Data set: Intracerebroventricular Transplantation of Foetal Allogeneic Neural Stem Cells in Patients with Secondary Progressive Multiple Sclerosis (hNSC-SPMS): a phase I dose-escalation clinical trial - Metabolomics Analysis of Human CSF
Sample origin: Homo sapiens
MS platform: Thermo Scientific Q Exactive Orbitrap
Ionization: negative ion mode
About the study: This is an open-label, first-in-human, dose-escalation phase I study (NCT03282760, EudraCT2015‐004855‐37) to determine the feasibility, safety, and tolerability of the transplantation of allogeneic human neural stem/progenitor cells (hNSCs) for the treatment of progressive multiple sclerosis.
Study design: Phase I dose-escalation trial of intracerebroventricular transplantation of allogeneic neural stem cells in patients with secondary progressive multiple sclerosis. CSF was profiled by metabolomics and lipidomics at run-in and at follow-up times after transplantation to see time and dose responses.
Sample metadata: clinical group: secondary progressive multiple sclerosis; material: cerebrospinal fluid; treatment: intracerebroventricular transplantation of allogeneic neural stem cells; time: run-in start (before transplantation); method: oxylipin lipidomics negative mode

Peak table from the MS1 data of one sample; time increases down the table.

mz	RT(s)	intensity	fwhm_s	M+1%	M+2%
403.3066	348	6.9e4	2	-	-
613.5418	348	4.4e4	1	-	-
741.1177	348	4.2e4	2	-	-
379.2688	348	2.8e4	3	-	-
587.5079	348	2.7e4	2	-	-
283.2644	349	7.8e4	2	-	-
281.2488	349	5.7e4	2	-	-
565.1090	349	4.2e4	3	-	-
667.1417	349	2.3e5	3	55	-
685.1519	349	1.7e5	2	59	55
723.1251	349	1.0e5	1	49	-
721.1264	349	8.9e4	2	-	-
722.1273	349	7.7e4	1	-	-
159.0402	349	3.2e4	5	-	-
151.0615	349	2.2e4	6	-	-
715.1258	350	1.5e5	3	67	-
761.1499	350	1.4e5	2	65	49
793.1688	350	1.3e5	2	79	100
206.9963	350	4.4e4	5	-	-
463.0591	350	3.1e4	3	-	-
152.0342	350	2.5e4	7	-	-
579.0700	350	2.6e5	2	40	27
625.1487	350	2.5e5	2	52	43
797.1267	350	1.4e5	3	56	77
581.1048	350	7.7e4	2	-	-
283.0859	350	7.1e4	5	-	-
243.0531	350	5.1e4	4	-	-
655.0673	350	1.3e5	3	44	37
223.3755	350	9.6e4	3	-	-
239.4452	350	8.1e4	2	-	-
565.0161	350	5.5e4	4	-	-
164.8207	350	5.2e4	1	-	-
149.1983	350	3.8e4	2	-	-
313.6568	350	2.7e4	2	-	-
657.1585	351	2.3e5	15	44	-
222.6836	351	5.9e4	1	-	-
713.0552	351	3.8e4	4	-	-
734.0649	351	1.2e5	2	-	-
641.0156	351	3.3e4	2	-	-
222.6787	352	5.7e4	3	-	-
238.6723	352	4.6e4	6	-	-
223.1197	352	2.7e4	9	-	-
171.0303	353	3.4e4	5	-	-
193.1087	353	2.3e4	2	-	-
779.1161	353	1.5e5	3	60	78
283.2643	353	1.0e5	2	-	-
750.1343	353	4.1e4	5	-	-
767.2083	353	4.1e4	4	-	-
774.2057	353	4.0e4	4	-	-
657.0854	353	2.9e4	3	-	-
653.0866	354	2.8e5	5	57	43
719.1494	354	1.6e5	4	72	81
612.1331	354	1.2e5	3	-	-
752.1941	354	9.3e4	2	63	42
766.2083	354	4.0e4	2	-	-
417.0715	354	2.9e4	2	-	-
713.1470	354	3.4e4	3	-	-
768.1884	354	3.2e4	2	-	-
769.1881	354	2.9e4	2	-	-
579.1612	354	2.5e4	3	-	-
205.0612	354	2.2e4	5	-	-
567.0884	354	2.8e5	3	46	31
563.1294	354	6.1e4	3	46	-
659.1580	354	3.4e4	22	-	-
182.0351	354	2.2e4	4	-	-
773.2062	355	4.0e4	4	-	-
667.1415	355	1.2e5	3	57	-
722.1484	355	5.7e4	4	73	-
727.1088	355	4.1e4	4	-	-
728.1098	355	3.4e4	2	-	-
160.0142	355	2.8e4	4	-	-
141.0295	355	2.4e4	6	-	-
198.0414	356	2.4e4	7	-	-
449.3126	356	3.3e4	5	-	-
275.1514	356	2.5e4	5	-	-
176.0708	356	2.1e4	3	-	-
115.0136	356	2.7e4	20	-	-
767.5319	357	2.8e4	2	-	-
297.1529	357	2.1e4	2	-	-
563.4683	358	4.1e4	2	-	-
491.3593	358	5.2e4	6	-	-
115.9194	358	3.1e4	15	-	-
497.0927	358	2.9e4	17	-	-
781.5479	359	3.8e4	3	-	-
795.5635	359	4.5e4	2	-	-
473.3998	359	3.8e4	2	-	-
191.0567	359	2.2e4	14	-	-
769.5475	360	3.0e4	2	-	-
156.0194	360	2.3e4	14	-	-
238.1195	360	2.2e4	5	-	-
120.0272	361	2.5e4	9	-	-
185.0712	361	2.3e4	9	-	-
253.1194	362	2.6e4	18	-	-
214.0617	364	2.1e4	4	-	-
205.0612	364	2.1e4	7	-	-
180.0561	365	2.0e4	3	-	-
196.0720	365	2.4e4	19	-	-
211.0728	365	2.2e4	6	-	-
186.0414	365	2.1e4	5	-	-
265.1558	366	2.5e4	10	-	-
267.1352	366	2.4e4	15	-	-
114.0741	366	2.1e4	10	-	-
224.1035	366	2.0e4	4	-	-
127.0389	367	2.8e4	30	-	-
114.0084	367	2.6e4	19	-	-
233.1292	367	2.2e4	6	-	-
190.0866	367	2.0e4	4	-	-
200.0459	367	2.6e4	53	-	-
174.0412	367	2.6e4	7	-	-
224.0933	367	2.4e4	16	-	-
160.0616	367	2.1e4	5	-	-
112.0754	367	2.6e4	18	-	-
193.0725	367	2.6e4	2	-	-
231.1135	367	2.6e4	2	-	-
225.1603	367	2.6e4	3	-	-
226.0982	367	2.0e4	4	-	-
180.0560	368	2.7e4	3	-	-
618.4774	368	5.7e4	5	-	-
223.3757	368	2.8e4	3	-	-
165.2612	368	2.5e4	3	-	-
189.0410	368	2.3e4	4	-	-
220.0723	368	2.2e4	10	-	-
239.4457	368	2.0e4	2	-	-
215.0569	368	2.0e4	5	-	-
202.1078	369	2.6e4	20	-	-
256.1301	369	2.3e4	4	-	-
198.0415	369	2.2e4	16	-	-
163.0696	370	2.4e4	14	-	-
126.0185	370	2.4e4	16	-	-
145.0586	370	2.4e4	4	-	-
160.0700	370	2.3e4	4	-	-
388.0973	371	2.4e4	4	-	-
238.1195	371	2.7e4	14	-	-
233.0927	371	2.2e4	5	-	-
170.1177	372	2.7e4	27	-	-
214.1083	372	2.6e4	6	-	-
136.0757	372	2.2e4	4	-	-
213.1240	372	2.0e4	2	-	-
148.0585	372	2.2e4	10	-	-
214.0617	372	2.2e4	9	-	-
108.0077	372	2.1e4	15	-	-
435.0820	373	2.2e4	5	-	-
228.0775	373	2.3e4	12	-	-
225.1604	373	2.5e4	8	-	-
160.0615	374	2.0e4	4	-	-
196.0511	374	2.3e4	9	-	-
201.0664	375	2.9e4	53	-	-
159.0403	375	2.6e4	8	-	-
211.0729	375	2.1e4	8	-	-
463.2340	375	2.0e4	9	-	-
208.0973	375	2.6e4	26	-	-
185.0713	375	2.3e4	10	-	-
166.0693	375	2.2e4	4	-	-
223.0727	375	2.0e4	6	-	-
156.0194	375	2.3e4	4	-	-
222.0780	375	2.3e4	6	-	-
225.0886	375	2.1e4	7	-	-
128.0116	375	2.0e4	2	-	-
186.0414	375	2.0e4	7	-	-
194.0465	376	2.5e4	21	-	-
263.1403	376	2.1e4	5	-	-
190.0866	377	2.0e4	4	-	-
229.0728	377	2.6e4	21	-	-
114.0741	378	2.5e4	10	-	-
115.0136	378	2.3e4	9	-	-
113.0231	378	2.1e4	7	-	-
266.1512	379	2.1e4	4	-	-
193.0724	379	2.2e4	3	-	-
223.3756	380	2.6e4	3	-	-
166.0693	380	2.4e4	5	-	-
224.1036	380	2.3e4	10	-	-
214.1083	380	2.0e4	5	-	-
161.0538	380	2.2e4	4	-	-
746.1384	381	2.4e4	7	-	-
155.0896	382	3.0e4	24	-	-
154.0275	382	2.8e4	25	-	-
567.0883	382	2.5e4	11	-	-
159.0401	382	2.4e4	2	-	-
226.0982	382	2.3e4	9	-	-
115.9195	382	2.1e4	3	-	-
198.1241	382	2.3e4	2	-	-
196.0720	382	2.3e4	9	-	-
126.0185	382	2.3e4	12	-	-
189.0852	382	2.2e4	3	-	-
248.1040	383	2.5e4	23	-	-
119.0432	383	2.3e4	7	-	-
258.1247	383	2.2e4	13	-	-
192.0846	383	2.0e4	3	-	-
210.0879	384	2.7e4	48	-	-
160.0616	384	2.4e4	16	-	-
214.1084	384	2.1e4	2	-	-
202.0729	384	2.0e4	11	-	-
212.1034	384	2.7e4	8	-	-
172.0382	384	2.7e4	22	-	-
222.0780	384	2.6e4	12	-	-
231.1134	384	2.0e4	6	-	-
176.0709	384	2.8e4	40	-	-
672.1002	384	2.6e4	6	-	-
171.0430	384	2.2e4	10	-	-
128.0117	384	2.0e4	5	-	-
188.0571	385	2.6e4	34	-	-
497.0925	385	2.2e4	5	-	-
287.1513	385	2.1e4	3	-	-
198.0415	385	2.7e4	12	-	-
156.0194	386	2.6e4	24	-	-
191.0568	386	2.5e4	15	-	-
265.1479	386	2.4e4	8	-	-
187.9411	386	2.4e4	2	-	-
214.0617	387	2.5e4	5	-	-
108.0077	387	2.3e4	8	-	-
242.0933	387	2.0e4	4	-	-
108.0554	387	2.9e4	38	-	-
511.2336	387	2.8e4	28	-	-
214.1085	388	2.3e4	4	-	-
132.0321	388	2.1e4	5	-	-
159.0409	388	2.2e4	3	-	-
202.1078	388	2.2e4	10	-	-
235.1448	388	2.5e4	12	-	-
226.1193	388	2.5e4	39	-	-
256.1301	388	2.3e4	12	-	-
189.0852	388	2.1e4	2	-	-
184.0873	389	2.9e4	26	-	-
209.0827	389	2.6e4	32	-	-
112.0754	389	2.5e4	18	-	-
136.0756	389	2.0e4	3	-	-
294.1460	389	2.8e4	57	-	-
120.0078	389	2.2e4	3	-	-
208.0973	389	2.6e4	16	-	-
115.0136	389	2.6e4	5	-	-
267.1353	389	2.6e4	16	-	-
258.1248	389	2.2e4	18	-	-
266.1512	389	2.0e4	3	-	-
242.0553	390	2.3e4	5	-	-
272.1506	390	2.8e4	39	-	-
126.0184	391	2.5e4	6	-	-
263.1402	391	2.3e4	18	-	-
162.0188	391	2.3e4	10	-	-
159.0402	391	2.9e4	6	-	-
225.0884	391	2.2e4	12	-	-
215.0821	391	2.5e4	15	-	-
168.0194	391	2.3e4	5	-	-
141.0297	391	2.1e4	3	-	-
202.1079	392	2.3e4	2	-	-
117.0081	392	2.2e4	6	-	-
228.0775	392	2.6e4	20	-	-
213.1240	393	2.4e4	3	-	-
136.0756	393	2.3e4	4	-	-
225.1604	393	2.3e4	6	-	-
211.0729	393	2.5e4	9	-	-
122.0109	393	2.4e4	11	-	-
196.0510	393	3.0e4	11	-	-
119.0431	393	2.7e4	15	-	-
127.0389	393	2.7e4	9	-	-
224.0934	393	2.5e4	13	-	-
189.0410	393	2.2e4	3	-	-
160.0391	394	2.3e4	8	-	-
128.0116	394	2.3e4	5	-	-
120.0078	394	2.4e4	4	-	-
189.0852	394	2.3e4	4	-	-
148.0585	394	2.3e4	3	-	-
132.0321	395	2.2e4	7	-	-
262.1197	395	2.0e4	4	-	-
114.0740	396	2.5e4	7	-	-
224.1035	396	2.4e4	18	-	-
171.0430	396	2.3e4	7	-	-
220.0723	396	2.7e4	23	-	-
160.0699	396	2.6e4	36	-	-
174.0412	396	2.5e4	11	-	-
160.0616	397	2.6e4	13	-	-
233.0928	397	2.2e4	17	-	-
108.0077	398	2.3e4	7	-	-
248.1040	398	2.2e4	7	-	-
411.1579	398	2.3e4	4	-	-
229.0727	398	2.7e4	14	-	-
224.0934	398	2.4e4	21	-	-
148.0585	398	2.3e4	2	-	-
215.0822	398	2.0e4	2	-	-
226.1193	399	2.4e4	9	-	-
212.1035	399	2.3e4	4	-	-
198.0415	399	2.5e4	11	-	-
252.1352	400	2.2e4	4	-	-
270.1541	401	2.1e4	4	-	-
196.0720	402	2.5e4	13	-	-
225.0885	402	2.2e4	7	-	-
208.0973	402	2.5e4	6	-	-
187.9411	402	2.4e4	3	-	-
190.0866	402	2.0e4	3	-	-
112.0754	402	2.1e4	17	-	-
219.0771	403	2.6e4	48	-	-
202.1079	403	2.4e4	11	-	-
210.0663	403	2.4e4	7	-	-
117.0081	403	2.2e4	7	-	-
196.0510	403	2.4e4	3	-	-
267.1352	403	2.4e4	5	-	-
231.1135	403	2.3e4	4	-	-
122.0109	403	2.2e4	9	-	-
225.1604	404	2.2e4	11	-	-
201.1027	405	2.2e4	7	-	-
224.0312	405	7.3e4	5	-	-
159.0403	405	2.4e4	7	-	-
187.9411	405	2.2e4	8	-	-
196.0720	405	2.5e4	12	-	-
287.1514	405	2.2e4	2	-	-
193.0514	405	2.1e4	6	-	-
126.0185	406	2.1e4	2	-	-
192.0847	406	2.1e4	5	-	-
189.0852	406	2.0e4	3	-	-
115.0136	407	2.4e4	9	-	-
176.0709	407	2.2e4	7	-	-
523.0801	407	2.1e4	8	-	-
202.0729	407	2.3e4	6	-	-
224.1035	407	2.2e4	7	-	-
222.0781	408	2.3e4	18	-	-
463.2337	408	2.1e4	3	-	-
257.1043	408	2.8e4	65	-	-
223.0729	408	2.6e4	4	-	-
172.0382	409	2.2e4	14	-	-
447.0821	409	2.1e4	3	-	-
263.1402	409	2.1e4	7	-	-
120.0079	409	2.2e4	3	-	-
266.1511	409	2.2e4	4	-	-
242.0552	409	2.1e4	5	-	-
159.0407	410	2.6e4	6	-	-
168.0194	410	2.4e4	5	-	-
127.0389	410	2.2e4	3	-	-
148.0585	410	2.4e4	6	-	-
202.1078	410	2.2e4	7	-	-
267.1352	410	2.1e4	3	-	-
161.0540	411	2.6e4	8	-	-
212.1035	411	2.0e4	4	-	-
233.0927	412	2.4e4	5	-	-
192.0846	412	2.0e4	5	-	-
215.0094	413	2.4e4	4	-	-
190.0865	413	2.0e4	4	-	-
117.0081	413	2.1e4	9	-	-
258.1356	413	2.0e4	6	-	-
108.0077	413	2.0e4	4	-	-
226.0982	413	2.4e4	14	-	-
162.0188	414	2.4e4	8	-	-
141.0546	414	2.2e4	8	-	-
209.0827	415	2.2e4	7	-	-
193.0514	415	2.1e4	6	-	-
223.0730	417	2.1e4	3	-	-
160.0616	417	2.0e4	2	-	-
267.1353	418	2.1e4	2	-	-
212.1035	419	2.3e4	5	-	-
